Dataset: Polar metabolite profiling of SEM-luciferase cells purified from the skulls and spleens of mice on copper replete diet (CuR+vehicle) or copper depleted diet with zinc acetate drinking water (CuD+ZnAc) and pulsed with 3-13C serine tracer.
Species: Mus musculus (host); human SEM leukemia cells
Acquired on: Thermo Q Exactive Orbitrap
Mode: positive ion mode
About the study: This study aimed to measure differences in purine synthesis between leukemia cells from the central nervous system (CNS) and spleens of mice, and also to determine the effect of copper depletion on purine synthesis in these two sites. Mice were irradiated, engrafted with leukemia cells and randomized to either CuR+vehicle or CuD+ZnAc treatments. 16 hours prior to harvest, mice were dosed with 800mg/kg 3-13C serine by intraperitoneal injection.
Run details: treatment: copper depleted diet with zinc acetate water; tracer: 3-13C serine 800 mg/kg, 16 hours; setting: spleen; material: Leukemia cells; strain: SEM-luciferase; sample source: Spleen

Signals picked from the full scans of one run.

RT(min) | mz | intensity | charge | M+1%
5.08 | 150.127 | 1.0e5 | - | -
5.08 | 184.132 | 9.6e4 | - | -
5.08 | 187.180 | 9.2e4 | - | -
5.14 | 753.377 | 1.1e5 | - | -
5.14 | 163.147 | 9.8e4 | - | -
5.16 | 97.076 | 6.6e5 | - | -
5.16 | 137.070 | 1.5e5 | - | -
5.16 | 445.310 | 9.7e4 | - | -
5.16 | 180.086 | 9.3e4 | - | -
5.18 | 547.976 | 4.8e5 | - | -
5.18 | 702.503 | 9.9e4 | - | -
5.18 | 254.205 | 7.6e4 | - | -
5.20 | 104.107 | 8.1e4 | - | -
5.20 | 571.427 | 7.8e4 | - | -
5.22 | 306.087 | 3.0e5 | - | -
5.22 | 204.132 | 2.2e5 | - | -
5.22 | 305.091 | 9.8e4 | - | -
5.24 | 129.104 | 3.3e5 | - | -
5.24 | 112.050 | 1.7e5 | - | -
5.24 | 517.007 | 1.4e5 | - | -
5.24 | 420.296 | 1.2e5 | - | -
5.24 | 234.072 | 8.5e4 | - | -
5.26 | 228.119 | 1.0e5 | - | -
5.26 | 256.257 | 9.0e4 | - | -
5.28 | 90.055 | 3.5e5 | - | -
5.28 | 130.154 | 1.2e5 | - | -
5.28 | 548.979 | 1.2e5 | - | -
5.28 | 120.061 | 1.2e5 | - | -
5.28 | 343.279 | 8.5e4 | - | -
5.30 | 130.153 | 1.5e5 | - | -
5.30 | 102.051 | 1.2e5 | - | -
5.30 | 528.369 | 9.8e4 | - | -
5.30 | 433.306 | 7.4e4 | - | -
5.30 | 208.131 | 7.3e4 | - | -
5.31 | 120.060 | 1.3e5 | - | -
5.31 | 792.573 | 1.2e5 | - | -
5.31 | 813.653 | 7.8e4 | - | -
5.33 | 516.004 | 6.9e5 | - | -
5.33 | 119.081 | 4.3e5 | - | -
5.33 | 138.076 | 3.5e5 | - | -
